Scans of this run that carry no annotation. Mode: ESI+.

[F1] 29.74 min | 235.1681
| m/z | rel. int. |
|---|---|
| 233.0835 | 100 |
| 147.9834 | 52 |
| 183.0872 | 34 |
| 136.0779 | 30 |
| 118.0830 | 19 |
| 233.1469 | 16 |
| 180.0825 | 16 |
| 167.0719 | 14 |
| 233.1915 | 13 |
| 167.1014 | 9 |
| 180.1187 | 7 |
| 148.0221 | 6 |
| 204.0722 | 6 |
| 232.2315 | 6 |
| 215.8846 | 6 |
| 189.8694 | 5 |

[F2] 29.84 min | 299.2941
| m/z | rel. int. |
|---|---|
| 127.0484 | 100 |
| 117.0587 | 53 |
| 256.0992 | 12 |
| 279.1763 | 9 |
| 127.1038 | 9 |
| 117.1015 | 9 |
| 239.0970 | 7 |
| 230.8867 | 6 |
| 172.2105 | 6 |
| 127.1316 | 5 |
| 185.1898 | 5 |
| 296.0513 | 5 |

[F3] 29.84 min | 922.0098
| m/z | rel. int. |
|---|---|
| 881.4092 | 100 |
| 132.0475 | 89 |
| 229.9223 | 85 |
| 295.1495 | 82 |
| 810.0029 | 80 |
| 395.1517 | 71 |
| 123.0956 | 63 |
| 590.1989 | 46 |
| 507.2190 | 46 |
| 252.8506 | 44 |
| 749.3187 | 43 |
| 884.1218 | 41 |
| 139.1124 | 39 |
| 199.1183 | 38 |
| 351.1570 | 35 |
| 567.1956 | 35 |
| 194.0596 | 33 |
| 677.9731 | 33 |
| 581.2631 | 31 |
| 478.9358 | 29 |
| 851.4940 | 28 |
| 843.9930 | 28 |
| 897.6166 | 26 |
| 835.3132 | 25 |
| 194.0986 | 24 |
| 357.8857 | 24 |
| 875.2804 | 23 |
| 822.3370 | 21 |
| 810.0722 | 21 |
| 703.2532 | 21 |
| 911.3502 | 19 |
| 606.8011 | 17 |
| 783.3815 | 17 |
| 106.9938 | 17 |
| 199.1668 | 16 |
| 724.1963 | 15 |

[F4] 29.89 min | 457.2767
| m/z | rel. int. |
|---|---|
| 457.2774 | 100 |
| 138.0459 | 41 |
| 288.9304 | 25 |
| 113.0630 | 23 |
| 275.1446 | 21 |
| 123.1105 | 20 |
| 297.9593 | 16 |
| 375.1240 | 15 |
| 184.0618 | 15 |
| 105.0655 | 12 |
| 396.9383 | 11 |
| 309.9788 | 10 |
| 234.0842 | 9 |
| 449.0134 | 9 |
| 135.0397 | 8 |
| 138.0896 | 7 |
| 185.1044 | 6 |
| 224.2752 | 6 |
| 307.7339 | 5 |
| 295.3661 | 5 |
| 115.9026 | 5 |
| 302.6898 | 5 |
| 417.3949 | 5 |
| 423.7347 | 5 |
| 365.9842 | 5 |
| 214.2585 | 5 |
| 313.1682 | 5 |
| 358.9631 | 5 |

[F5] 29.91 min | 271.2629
| m/z | rel. int. |
|---|---|
| 104.0677 | 100 |
| 205.0700 | 60 |
| 258.0820 | 55 |
| 103.0772 | 40 |
| 231.1054 | 28 |
| 113.0561 | 26 |
| 255.0780 | 25 |
| 107.0720 | 22 |
| 156.9920 | 19 |
| 201.9973 | 18 |
| 208.9327 | 17 |
| 107.0906 | 17 |
| 124.0898 | 16 |
| 258.1629 | 9 |
| 205.1492 | 8 |
| 113.0859 | 7 |
| 204.9141 | 6 |
| 166.1949 | 6 |
| 189.9775 | 6 |
| 177.0549 | 6 |
| 208.9693 | 6 |

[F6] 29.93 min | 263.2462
| m/z | rel. int. |
|---|---|
| 121.0688 | 100 |
| 109.0651 | 87 |
| 108.0625 | 60 |
| 204.0824 | 42 |
| 123.0857 | 30 |
| 108.0875 | 23 |
| 109.0902 | 20 |
| 143.9293 | 17 |
| 202.0021 | 14 |
| 109.1324 | 7 |
| 205.0809 | 7 |
| 237.7348 | 6 |
| 107.0651 | 6 |
| 121.1483 | 6 |
| 185.9113 | 5 |
| 202.9368 | 5 |

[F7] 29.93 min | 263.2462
| m/z | rel. int. |
|---|---|
| 121.0702 | 100 |
| 108.0672 | 90 |
| 107.0615 | 80 |
| 132.8957 | 72 |
| 179.0546 | 63 |
| 233.1124 | 52 |
| 104.0485 | 33 |
| 135.0938 | 21 |
| 134.9058 | 20 |
| 133.0683 | 17 |
| 121.1040 | 14 |
| 179.1010 | 14 |
| 117.0602 | 10 |
| 210.7966 | 9 |
| 233.1627 | 9 |
| 107.1189 | 9 |
| 134.9419 | 8 |
| 178.8683 | 8 |
| 179.9802 | 7 |
| 235.9878 | 7 |

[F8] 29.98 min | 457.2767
| m/z | rel. int. |
|---|---|
| 457.2771 | 100 |
| 180.1047 | 69 |
| 117.0672 | 47 |
| 230.0959 | 41 |
| 184.0959 | 33 |
| 130.0694 | 31 |
| 314.0048 | 30 |
| 183.0901 | 27 |
| 269.2297 | 24 |
| 196.0656 | 21 |
| 270.1426 | 16 |
| 371.1499 | 16 |
| 324.2606 | 14 |
| 106.0726 | 12 |
| 370.7899 | 12 |
| 144.0812 | 11 |
| 301.8332 | 11 |
| 309.1747 | 10 |
| 117.1025 | 9 |
| 265.1842 | 9 |
| 186.1276 | 9 |
| 254.0965 | 8 |
| 192.1372 | 8 |
| 130.1055 | 8 |
| 409.1165 | 7 |
| 443.7520 | 7 |
| 434.3946 | 7 |
| 314.7613 | 6 |
| 398.4681 | 6 |

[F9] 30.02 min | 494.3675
| m/z | rel. int. |
|---|---|
| 180.0836 | 100 |
| 121.0814 | 79 |
| 107.0863 | 75 |
| 228.1108 | 65 |
| 245.1007 | 56 |
| 318.2803 | 39 |
| 110.9733 | 35 |
| 172.0990 | 26 |
| 197.0949 | 21 |
| 156.0813 | 18 |
| 351.0977 | 17 |
| 144.0897 | 15 |
| 363.7334 | 15 |
| 189.0606 | 14 |
| 258.1155 | 14 |
| 194.1014 | 12 |
| 179.9696 | 12 |
| 121.1121 | 10 |
| 358.9408 | 10 |
| 451.1648 | 10 |
| 346.2263 | 9 |
| 468.4356 | 9 |
| 317.8338 | 8 |
| 180.1591 | 8 |
| 189.1476 | 7 |
| 216.9842 | 6 |
| 387.9334 | 6 |
| 129.0822 | 6 |
| 133.1127 | 6 |
| 333.1042 | 5 |
| 351.1901 | 5 |
| 451.9220 | 5 |

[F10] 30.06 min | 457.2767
| m/z | rel. int. |
|---|---|
| 457.2808 | 100 |
| 330.8902 | 55 |
| 246.1243 | 46 |
| 424.3060 | 46 |
| 231.0947 | 42 |
| 217.0811 | 31 |
| 145.0913 | 28 |
| 206.0819 | 19 |
| 431.1695 | 17 |
| 109.0881 | 17 |
| 251.1036 | 17 |
| 220.0449 | 16 |
| 435.4940 | 12 |
| 136.0485 | 12 |
| 228.1643 | 9 |
| 433.2159 | 9 |
| 157.0888 | 9 |
| 157.0654 | 8 |
| 427.1970 | 8 |
| 214.0572 | 8 |
| 252.8965 | 8 |
| 371.8512 | 7 |
| 198.0779 | 7 |
| 383.7679 | 7 |
| 240.7932 | 7 |
| 115.9001 | 6 |

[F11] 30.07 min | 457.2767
| m/z | rel. int. |
|---|---|
| 121.0989 | 100 |
| 290.0943 | 49 |
| 142.0773 | 49 |
| 102.0472 | 41 |
| 128.0634 | 36 |
| 232.1030 | 29 |
| 291.1158 | 27 |
| 431.1971 | 27 |
| 144.0787 | 26 |
| 121.1354 | 22 |
| 341.1006 | 20 |
| 272.0786 | 13 |
| 281.9274 | 12 |
| 254.1444 | 11 |
| 365.7555 | 10 |
| 325.2631 | 9 |
| 371.3180 | 9 |
| 141.8587 | 8 |
| 251.1493 | 8 |
| 151.0450 | 8 |
| 220.1087 | 8 |
| 401.9838 | 8 |

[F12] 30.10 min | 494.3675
| m/z | rel. int. |
|---|---|
| 140.9786 | 100 |
| 185.0799 | 44 |
| 259.1202 | 37 |
| 129.0684 | 34 |
| 156.0736 | 33 |
| 149.1038 | 27 |
| 144.0784 | 26 |
| 198.0945 | 25 |
| 143.0764 | 24 |
| 159.0463 | 20 |
| 122.0905 | 20 |
| 154.0689 | 18 |
| 281.1105 | 16 |
| 431.2135 | 15 |
| 172.0740 | 14 |
| 251.1105 | 14 |
| 399.7341 | 13 |
| 361.0963 | 11 |
| 166.0697 | 10 |
| 339.8155 | 9 |
| 320.7597 | 9 |
| 326.0945 | 9 |
| 361.8961 | 9 |
| 249.1075 | 8 |
| 159.0763 | 8 |
| 166.0948 | 8 |
| 345.0867 | 7 |
| 232.9184 | 6 |
| 336.1113 | 6 |
| 147.8960 | 6 |
| 183.8602 | 5 |
| 154.1415 | 5 |
| 457.7210 | 5 |
| 141.0525 | 5 |
| 193.0746 | 5 |
| 158.9265 | 5 |

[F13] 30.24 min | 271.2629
| m/z | rel. int. |
|---|---|
| 152.0589 | 100 |
| 117.0667 | 100 |
| 168.0686 | 79 |
| 256.0975 | 73 |
| 142.9075 | 31 |
| 242.0793 | 28 |
| 227.0626 | 14 |
| 241.0865 | 14 |
| 103.0561 | 14 |
| 256.2524 | 12 |
| 252.1915 | 9 |
| 137.9755 | 8 |
| 170.8544 | 8 |

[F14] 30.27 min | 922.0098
| m/z | rel. int. |
|---|---|
| 712.5716 | 100 |
| 156.0787 | 91 |
| 369.2320 | 59 |
| 227.9096 | 53 |
| 719.2446 | 51 |
| 180.1004 | 50 |
| 301.1302 | 43 |
| 150.0863 | 42 |
| 529.4274 | 39 |
| 815.4207 | 39 |
| 341.1296 | 35 |
| 853.3795 | 35 |
| 775.2709 | 32 |
| 706.7952 | 32 |
| 311.1711 | 32 |
| 337.1875 | 31 |
| 724.2884 | 28 |
| 547.5281 | 26 |
| 659.3588 | 25 |
| 764.4520 | 24 |
| 679.2124 | 21 |
| 913.4914 | 21 |
| 744.3683 | 20 |
| 349.3664 | 18 |
| 870.1556 | 16 |
| 473.7379 | 15 |
| 601.3352 | 15 |
| 214.2487 | 14 |
| 194.0862 | 14 |
| 853.4566 | 14 |
| 394.7062 | 13 |
| 565.3052 | 13 |
| 839.5309 | 13 |
| 156.1651 | 13 |
| 316.0488 | 13 |
| 729.3604 | 13 |

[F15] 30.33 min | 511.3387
| m/z | rel. int. |
|---|---|
| 511.3415 | 100 |
| 123.1008 | 98 |
| 144.0714 | 63 |
| 122.0923 | 63 |
| 248.1098 | 53 |
| 110.0982 | 49 |
| 249.0531 | 43 |
| 156.0756 | 39 |
| 424.2351 | 35 |
| 193.8140 | 31 |
| 314.9657 | 28 |
| 139.0727 | 25 |
| 330.1611 | 25 |
| 314.8989 | 20 |
| 194.0617 | 15 |
| 467.3633 | 14 |
| 244.1593 | 13 |
| 495.2358 | 12 |
| 480.1294 | 12 |
| 123.1570 | 11 |
| 424.3017 | 11 |
| 222.0921 | 10 |
| 330.1956 | 10 |
| 325.6586 | 10 |
| 491.3057 | 10 |
| 201.8693 | 9 |
| 194.0852 | 9 |
| 156.1713 | 9 |
| 495.4468 | 9 |
| 321.1563 | 9 |
| 287.3228 | 8 |
| 281.1928 | 7 |
| 237.1306 | 7 |

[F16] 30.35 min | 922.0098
| m/z | rel. int. |
|---|---|
| 853.3995 | 100 |
| 296.1466 | 51 |
| 324.1255 | 51 |
| 208.1148 | 41 |
| 405.9192 | 39 |
| 306.1413 | 35 |
| 223.0478 | 28 |
| 337.1735 | 19 |
| 853.5912 | 18 |
| 275.1205 | 18 |
| 223.1057 | 16 |
| 867.8557 | 16 |
| 643.9688 | 15 |
| 263.1458 | 15 |
| 252.1051 | 15 |
| 210.1150 | 15 |
| 261.0952 | 15 |
| 791.9916 | 14 |
| 427.0919 | 13 |
| 726.8205 | 13 |
| 603.2986 | 12 |
| 769.1273 | 12 |
| 423.4329 | 12 |
| 175.0944 | 11 |
| 731.0249 | 10 |
| 769.0490 | 9 |
| 922.0012 | 9 |
| 541.2130 | 9 |
| 158.0224 | 9 |
| 130.1038 | 8 |
| 512.7338 | 8 |
| 603.3716 | 8 |
| 798.3788 | 8 |
| 550.4417 | 8 |
| 829.9591 | 7 |
| 405.9875 | 7 |

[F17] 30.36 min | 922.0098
| m/z | rel. int. |
|---|---|
| 319.9250 | 100 |
| 464.1821 | 54 |
| 180.1010 | 53 |
| 108.0816 | 43 |
| 195.7832 | 35 |
| 464.2202 | 32 |
| 134.9988 | 32 |
| 351.0952 | 28 |
| 241.0314 | 28 |
| 108.1419 | 28 |
| 569.1732 | 25 |
| 607.9268 | 24 |
| 601.2167 | 24 |
| 603.2828 | 22 |
| 370.9799 | 20 |
| 190.0846 | 20 |
| 678.9922 | 20 |
| 376.1700 | 20 |
| 371.1793 | 17 |
| 555.3917 | 17 |
| 180.1396 | 17 |
| 495.9030 | 17 |
| 718.7477 | 17 |
| 657.2397 | 16 |
| 569.2275 | 14 |
| 432.0467 | 14 |
| 495.1426 | 14 |
| 594.3613 | 14 |
| 695.9767 | 13 |
| 180.1985 | 13 |
| 351.1347 | 11 |
| 792.2654 | 11 |
| 281.1318 | 11 |
| 353.1227 | 10 |
| 732.3278 | 10 |
| 790.9789 | 10 |

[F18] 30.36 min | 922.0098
| m/z | rel. int. |
|---|---|
| 294.1413 | 100 |
| 559.3272 | 43 |
| 252.0973 | 38 |
| 268.7148 | 23 |
| 618.8431 | 22 |
| 732.8279 | 21 |
| 601.3374 | 19 |
| 509.8444 | 17 |
| 294.1998 | 15 |
| 201.1582 | 15 |
| 171.2237 | 15 |
| 180.1288 | 15 |
| 789.3135 | 15 |
| 520.1748 | 13 |
| 231.1026 | 13 |
| 559.3926 | 13 |
| 474.8768 | 13 |
| 180.0961 | 13 |
| 658.9626 | 12 |
| 495.3962 | 12 |
| 234.9672 | 12 |
| 182.0882 | 12 |
| 508.6954 | 11 |
| 118.0639 | 11 |
| 770.7911 | 11 |
| 300.0164 | 10 |
| 454.4377 | 10 |
| 453.5036 | 10 |
| 560.8915 | 10 |
| 208.0683 | 9 |
| 601.4193 | 9 |
| 364.1136 | 9 |
| 610.1014 | 8 |
| 559.1280 | 7 |
| 182.1239 | 6 |
| 674.7959 | 6 |

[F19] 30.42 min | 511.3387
| m/z | rel. int. |
|---|---|
| 122.0987 | 100 |
| 335.9799 | 59 |
| 180.0543 | 58 |
| 111.0834 | 46 |
| 195.0909 | 41 |
| 181.0981 | 38 |
| 144.0663 | 36 |
| 485.1448 | 31 |
| 233.1133 | 29 |
| 231.0951 | 27 |
| 186.0746 | 26 |
| 155.0823 | 26 |
| 323.1164 | 22 |
| 309.1266 | 22 |
| 220.1031 | 21 |
| 181.1343 | 18 |
| 485.2000 | 18 |
| 275.0898 | 17 |
| 180.0892 | 16 |
| 131.0692 | 15 |
| 119.0834 | 14 |
| 115.0608 | 13 |
| 208.1043 | 13 |
| 380.8644 | 13 |
| 202.8502 | 12 |
| 272.7732 | 12 |
| 434.0580 | 12 |
| 186.1123 | 11 |
| 275.1476 | 10 |
| 281.9462 | 10 |
| 220.1366 | 9 |
| 217.0900 | 9 |
| 115.1177 | 8 |
| 233.2267 | 8 |
| 182.9615 | 7 |
| 111.1260 | 7 |

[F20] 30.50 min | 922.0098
| m/z | rel. int. |
|---|---|
| 760.3812 | 100 |
| 699.9912 | 63 |
| 220.0819 | 51 |
| 196.0410 | 36 |
| 207.0161 | 35 |
| 368.1927 | 32 |
| 922.0161 | 30 |
| 656.2961 | 25 |
| 279.1447 | 23 |
| 433.9971 | 21 |
| 279.0663 | 21 |
| 170.0856 | 20 |
| 357.1500 | 17 |
| 478.1515 | 16 |
| 400.2022 | 15 |
| 790.9738 | 15 |
| 481.2558 | 15 |
| 682.4940 | 14 |
| 538.1224 | 13 |
| 180.1109 | 13 |
| 370.2538 | 13 |
| 672.9097 | 13 |
| 407.2032 | 12 |
| 610.2222 | 12 |
| 413.0464 | 11 |
| 535.3696 | 11 |
| 571.2834 | 11 |
| 492.9282 | 11 |
| 171.9105 | 10 |
| 481.3015 | 9 |
| 595.4683 | 9 |
| 191.2211 | 9 |
| 571.3677 | 9 |
| 567.9982 | 9 |
| 207.0788 | 9 |
| 196.0832 | 8 |

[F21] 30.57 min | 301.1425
| m/z | rel. int. |
|---|---|
| 198.0791 | 100 |
| 230.0891 | 71 |
| 117.0555 | 66 |
| 246.1241 | 61 |
| 128.0479 | 54 |
| 159.0547 | 50 |
| 191.0765 | 47 |
| 240.2369 | 45 |
| 135.1209 | 42 |
| 182.0836 | 41 |
| 208.1060 | 37 |
| 233.1127 | 32 |
| 217.9402 | 32 |
| 259.0858 | 26 |
| 232.1213 | 23 |
| 220.1097 | 23 |
| 217.0882 | 22 |
| 135.1715 | 18 |
| 200.8073 | 17 |
| 137.1113 | 16 |
| 218.0152 | 14 |
| 182.1231 | 13 |
| 287.1103 | 13 |
| 122.9530 | 13 |

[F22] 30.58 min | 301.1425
| m/z | rel. int. |
|---|---|
| 191.0893 | 100 |
| 203.0798 | 87 |
| 229.0936 | 71 |
| 238.0646 | 62 |
| 181.0786 | 62 |
| 182.0778 | 52 |
| 181.1060 | 41 |
| 242.1022 | 39 |
| 274.7870 | 34 |
| 228.0862 | 24 |
| 216.0711 | 20 |
| 141.1009 | 16 |
| 148.8814 | 16 |
| 199.0253 | 15 |
| 186.9734 | 14 |
| 118.0072 | 14 |
| 227.0403 | 14 |

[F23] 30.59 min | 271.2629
| m/z | rel. int. |
|---|---|
| 103.0766 | 100 |
| 189.0667 | 40 |
| 112.0353 | 31 |
| 256.0995 | 11 |
| 189.1039 | 10 |
| 119.0868 | 10 |
| 114.0449 | 9 |
| 232.7997 | 8 |
| 224.8132 | 6 |
| 167.0804 | 6 |
| 213.0587 | 6 |
| 130.1509 | 4 |
| 213.0807 | 4 |

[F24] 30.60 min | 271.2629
| m/z | rel. int. |
|---|---|
| 103.0527 | 100 |
| 115.0565 | 58 |
| 115.0805 | 24 |
| 202.0868 | 19 |
| 255.9968 | 12 |
| 240.0900 | 12 |
| 115.1330 | 9 |
| 115.8823 | 7 |
| 177.1657 | 7 |
| 249.0833 | 7 |
| 104.1149 | 6 |
| 116.0560 | 6 |
| 116.0995 | 5 |

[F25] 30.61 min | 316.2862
| m/z | rel. int. |
|---|---|
| 193.0949 | 100 |
| 186.0780 | 77 |
| 117.0677 | 51 |
| 195.9740 | 47 |
| 109.0973 | 43 |
| 265.7233 | 40 |
| 107.0830 | 27 |
| 186.9360 | 26 |
| 232.0757 | 22 |
| 255.0919 | 22 |
| 227.9992 | 22 |
| 186.1346 | 17 |
| 272.0999 | 16 |
| 112.0850 | 15 |
| 182.0812 | 15 |
| 196.0675 | 14 |
| 117.1104 | 12 |
| 180.8582 | 11 |
| 124.9171 | 10 |
| 221.0460 | 7 |
| 127.0537 | 7 |
| 260.1510 | 6 |
| 306.7474 | 6 |
| 127.1088 | 6 |
| 222.8058 | 6 |
| 298.9479 | 6 |

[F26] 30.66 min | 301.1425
| m/z | rel. int. |
|---|---|
| 144.0779 | 100 |
| 248.0553 | 58 |
| 132.0788 | 54 |
| 105.0709 | 44 |
| 167.0727 | 41 |
| 140.0453 | 27 |
| 133.0929 | 26 |
| 292.7448 | 26 |
| 194.1000 | 24 |
| 182.0844 | 23 |
| 206.1279 | 19 |
| 212.8669 | 17 |
| 272.9423 | 17 |
| 232.0946 | 15 |
| 206.1680 | 14 |
| 204.0867 | 14 |
| 209.7729 | 12 |
| 248.1895 | 11 |
| 147.1841 | 11 |

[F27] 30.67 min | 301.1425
| m/z | rel. int. |
|---|---|
| 142.0533 | 100 |
| 189.0591 | 94 |
| 205.0756 | 66 |
| 117.9126 | 26 |
| 128.0642 | 25 |
| 214.0755 | 22 |
| 188.0784 | 21 |
| 132.9724 | 15 |
| 239.2998 | 14 |
| 168.2152 | 13 |
| 142.1662 | 11 |
| 182.8652 | 10 |
| 205.1508 | 9 |
| 181.8046 | 9 |
| 192.0134 | 8 |
| 142.1202 | 8 |
| 109.9671 | 7 |
| 258.0932 | 7 |
| 195.1176 | 7 |
| 205.2078 | 6 |

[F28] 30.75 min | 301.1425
| m/z | rel. int. |
|---|---|
| 166.0650 | 100 |
| 172.9924 | 64 |
| 204.0820 | 38 |
| 140.0521 | 25 |
| 128.9112 | 20 |
| 126.0462 | 18 |
| 193.0713 | 17 |
| 251.2138 | 14 |
| 217.0852 | 12 |
| 178.0726 | 10 |
| 271.2525 | 7 |
| 193.1045 | 6 |
| 128.9471 | 6 |
| 117.8904 | 5 |
| 140.1172 | 5 |
| 204.1393 | 4 |
| 129.1378 | 4 |

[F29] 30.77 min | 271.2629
| m/z | rel. int. |
|---|---|
| 128.0555 | 100 |
| 115.0517 | 47 |
| 115.0722 | 22 |
| 190.0669 | 20 |
| 115.0965 | 12 |
| 242.0856 | 12 |
| 116.0472 | 11 |
| 128.1326 | 10 |
| 163.0883 | 8 |
| 115.1222 | 8 |
| 141.0847 | 6 |
| 128.1608 | 6 |
| 126.0070 | 6 |
| 262.0343 | 5 |
| 196.8355 | 5 |

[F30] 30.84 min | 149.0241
| m/z | rel. int. |
|---|---|
| 121.0272 | 100 |
| 123.0069 | 29 |
| 122.0982 | 22 |
| 116.0853 | 11 |
| 116.9873 | 6 |

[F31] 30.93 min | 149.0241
| m/z | rel. int. |
|---|---|
| 121.0249 | 100 |
| 122.0295 | 58 |
| 149.0278 | 26 |
| 105.8730 | 7 |
| 125.9857 | 6 |
| 103.0752 | 5 |

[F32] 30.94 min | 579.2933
| m/z | rel. int. |
|---|---|
| 382.7738 | 100 |
| 302.1461 | 75 |
| 301.1357 | 56 |
| 117.0679 | 51 |
| 257.1061 | 31 |
| 391.1998 | 31 |
| 114.1210 | 30 |
| 497.4123 | 29 |
| 183.0880 | 29 |
| 539.1132 | 27 |
| 221.1030 | 26 |
| 260.1282 | 25 |
| 144.0746 | 23 |
| 511.1480 | 21 |
| 359.1764 | 17 |
| 131.8938 | 16 |
| 333.1367 | 16 |
| 382.8703 | 14 |
| 229.0248 | 11 |
| 472.0215 | 11 |
| 493.9162 | 10 |
| 320.1710 | 9 |
| 179.0225 | 8 |
| 334.8794 | 8 |
| 144.1111 | 7 |
| 541.2141 | 7 |
| 188.9434 | 7 |
| 561.6315 | 6 |
| 539.2921 | 5 |
| 471.4216 | 5 |
| 391.3806 | 5 |
| 182.9241 | 5 |
| 499.2575 | 5 |
| 224.7478 | 4 |

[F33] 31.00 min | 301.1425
| m/z | rel. int. |
|---|---|
| 127.9704 | 100 |
| 120.0775 | 71 |
| 270.1167 | 51 |
| 191.0793 | 45 |
| 137.0556 | 34 |
| 260.1169 | 33 |
| 185.8704 | 19 |
| 168.0814 | 16 |
| 216.0705 | 14 |
| 170.0680 | 13 |
| 244.1052 | 12 |
| 218.9727 | 12 |
| 220.0559 | 12 |
| 285.0608 | 11 |
| 263.8073 | 9 |
| 162.1494 | 7 |
| 239.2674 | 7 |
| 260.1791 | 7 |

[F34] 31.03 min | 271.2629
| m/z | rel. int. |
|---|---|
| 197.1330 | 100 |
| 127.0534 | 69 |
| 168.0867 | 43 |
| 200.1086 | 30 |
| 225.1356 | 28 |
| 143.9428 | 26 |
| 228.1929 | 26 |
| 256.0952 | 24 |
| 131.8355 | 21 |
| 215.9168 | 20 |
| 105.0723 | 19 |
| 143.9680 | 18 |
| 252.2197 | 15 |
| 197.1860 | 13 |
| 240.2275 | 12 |
| 213.1572 | 11 |
| 146.0700 | 11 |
| 187.2383 | 10 |
| 114.1452 | 10 |
| 115.0517 | 9 |
| 225.2016 | 8 |
| 127.1423 | 8 |
| 121.9884 | 7 |
| 127.1005 | 7 |
| 259.0816 | 6 |
| 107.1255 | 5 |

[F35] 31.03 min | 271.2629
| m/z | rel. int. |
|---|---|
| 153.0676 | 100 |
| 157.1039 | 64 |
| 117.0575 | 50 |
| 129.0711 | 38 |
| 141.0680 | 34 |
| 128.0512 | 31 |
| 182.1133 | 31 |
| 129.8343 | 28 |
| 229.0933 | 25 |
| 225.1301 | 16 |
| 181.0833 | 14 |
| 128.0827 | 13 |
| 143.9572 | 12 |
| 167.1001 | 10 |
| 157.1843 | 10 |
| 129.1166 | 10 |
| 212.8643 | 7 |
| 237.2853 | 6 |

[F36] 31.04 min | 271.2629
| m/z | rel. int. |
|---|---|
| 141.0714 | 100 |
| 115.0522 | 87 |
| 152.0560 | 53 |
| 167.0872 | 47 |
| 177.0518 | 42 |
| 142.0695 | 23 |
| 143.1840 | 15 |
| 167.1283 | 12 |
| 194.8010 | 9 |
| 106.9715 | 7 |
| 196.8572 | 6 |
| 128.0573 | 6 |
| 115.1522 | 6 |
| 103.0940 | 6 |
| 152.1528 | 5 |

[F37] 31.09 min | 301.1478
| m/z | rel. int. |
|---|---|
| 243.9962 | 100 |
| 192.0815 | 40 |
| 128.0638 | 37 |
| 277.0772 | 36 |
| 206.1050 | 27 |
| 132.0837 | 26 |
| 133.0617 | 21 |
| 115.0572 | 21 |
| 130.0654 | 17 |
| 140.0631 | 15 |
| 143.0958 | 14 |
| 214.0304 | 11 |
| 277.1154 | 11 |
| 156.0859 | 11 |
| 187.2163 | 9 |
| 246.2463 | 9 |
| 117.9549 | 8 |
| 119.1594 | 7 |
| 190.1473 | 7 |
| 150.1061 | 6 |
| 267.9947 | 6 |

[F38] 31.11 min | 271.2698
| m/z | rel. int. |
|---|---|
| 212.1570 | 100 |
| 127.0599 | 98 |
| 202.8521 | 96 |
| 144.0820 | 75 |
| 195.1056 | 72 |
| 156.1005 | 51 |
| 197.1402 | 41 |
| 180.0858 | 31 |
| 117.0923 | 27 |
| 235.1204 | 27 |
| 109.0981 | 27 |
| 130.0764 | 23 |
| 232.1171 | 22 |
| 129.0775 | 22 |
| 149.9013 | 20 |
| 258.3052 | 18 |
| 144.1091 | 18 |
| 142.0881 | 18 |
| 180.1501 | 15 |
| 159.1377 | 14 |
| 247.2269 | 14 |
| 204.0905 | 14 |
| 181.0948 | 14 |
| 231.0833 | 13 |
| 112.9970 | 9 |
| 197.1928 | 8 |
| 160.8076 | 7 |
| 208.9709 | 6 |
| 202.9244 | 6 |
| 127.1642 | 6 |

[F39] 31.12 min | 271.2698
| m/z | rel. int. |
|---|---|
| 141.0710 | 100 |
| 105.0730 | 98 |
| 152.0664 | 83 |
| 115.0571 | 66 |
| 131.0517 | 53 |
| 103.0580 | 52 |
| 167.0805 | 42 |
| 182.1098 | 39 |
| 118.0448 | 39 |
| 130.0802 | 33 |
| 182.1364 | 22 |
| 155.0717 | 18 |
| 128.9209 | 16 |
| 129.1550 | 14 |
| 155.1107 | 12 |
| 129.9643 | 9 |
| 167.1417 | 8 |
| 213.0790 | 7 |
| 131.0916 | 6 |
| 180.0284 | 6 |
| 118.0801 | 5 |

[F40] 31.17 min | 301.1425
| m/z | rel. int. |
|---|---|
| 167.0766 | 100 |
| 189.0681 | 44 |
| 278.3328 | 35 |
| 178.0810 | 33 |
| 128.0591 | 25 |
| 245.1025 | 24 |
| 242.0905 | 24 |
| 166.0497 | 16 |
| 217.0847 | 10 |
| 203.9993 | 9 |
| 245.1545 | 9 |
| 218.7658 | 8 |
| 178.1500 | 8 |
| 204.0257 | 8 |
| 207.1209 | 8 |
| 229.8809 | 7 |
| 297.7401 | 7 |
| 131.9903 | 7 |
| 210.9029 | 6 |
| 167.1794 | 5 |
| 290.1010 | 5 |
| 125.0040 | 4 |

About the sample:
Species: Mostuea brunonis
MS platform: Agilent 6530 QTOF
Preparation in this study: Stem alkaloid extract analysed on an Agilent 6530 QTOF.
Extract: alkaloid extract
Material: stem
Method: Agilent 6530 QTOF
Title: Mostuea brunonis stem alkaloid extract
Tags: Alkaloid, sarpagane, Gelsemiaceae
Repository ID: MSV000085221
